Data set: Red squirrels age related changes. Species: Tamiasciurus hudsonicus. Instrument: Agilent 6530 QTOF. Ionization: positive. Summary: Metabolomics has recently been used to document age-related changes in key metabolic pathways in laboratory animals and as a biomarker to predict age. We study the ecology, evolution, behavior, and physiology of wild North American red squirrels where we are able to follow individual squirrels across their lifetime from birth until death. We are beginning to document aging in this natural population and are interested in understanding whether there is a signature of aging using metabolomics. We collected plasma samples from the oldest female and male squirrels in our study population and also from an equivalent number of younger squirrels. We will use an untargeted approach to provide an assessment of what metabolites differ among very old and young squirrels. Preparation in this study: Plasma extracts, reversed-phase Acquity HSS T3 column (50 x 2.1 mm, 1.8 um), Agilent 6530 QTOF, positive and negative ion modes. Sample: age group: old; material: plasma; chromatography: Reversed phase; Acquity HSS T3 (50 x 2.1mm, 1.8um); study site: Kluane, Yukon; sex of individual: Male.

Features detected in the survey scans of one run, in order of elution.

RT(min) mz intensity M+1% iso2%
23.73 821.557 3.1e3 - -
23.73 122.977 3.1e3 - -
23.73 743.569 3.0e3 - -
23.74 581.454 7.5e3 41 -
23.74 138.972 4.4e3 - -
23.74 821.549 3.1e3 - -
23.75 383.749 3.1e3 52 -
23.76 720.527 7.3e3 - -
23.76 710.549 4.1e3 - -
23.76 214.988 3.1e3 - -
23.77 824.578 1.8e4 50 -
23.77 379.244 8.2e3 56 -
23.77 634.479 3.4e3 45 -
23.77 782.533 3.0e3 - -
23.77 846.565 1.5e4 - -
23.77 848.579 8.6e3 - -
23.77 370.347 4.2e3 - -
23.78 419.768 3.1e3 - -
23.78 492.408 3.0e3 - -
23.79 884.611 7.4e3 58 -
23.80 774.567 1.8e4 48 -
23.80 796.543 1.3e4 51 -
23.80 753.548 4.2e3 - -
23.80 688.531 3.3e3 - -
23.81 743.569 1.6e4 47 16
23.81 731.570 1.0e4 47 21
23.81 380.269 6.7e3 51 -
23.81 142.991 6.5e3 - -
23.81 625.415 3.9e3 - -
23.82 159.982 6.5e3 19 -
23.82 599.438 6.1e3 - -
23.82 931.753 4.5e3 - -
23.82 133.930 4.4e3 - -
23.82 753.554 4.2e3 - -
23.82 926.750 3.8e3 - -
23.82 98.962 3.8e3 - -
23.82 186.981 1.9e4 13 -
23.82 127.957 1.1e4 - -
23.82 738.549 8.0e3 58 -
23.82 704.528 6.9e3 - -
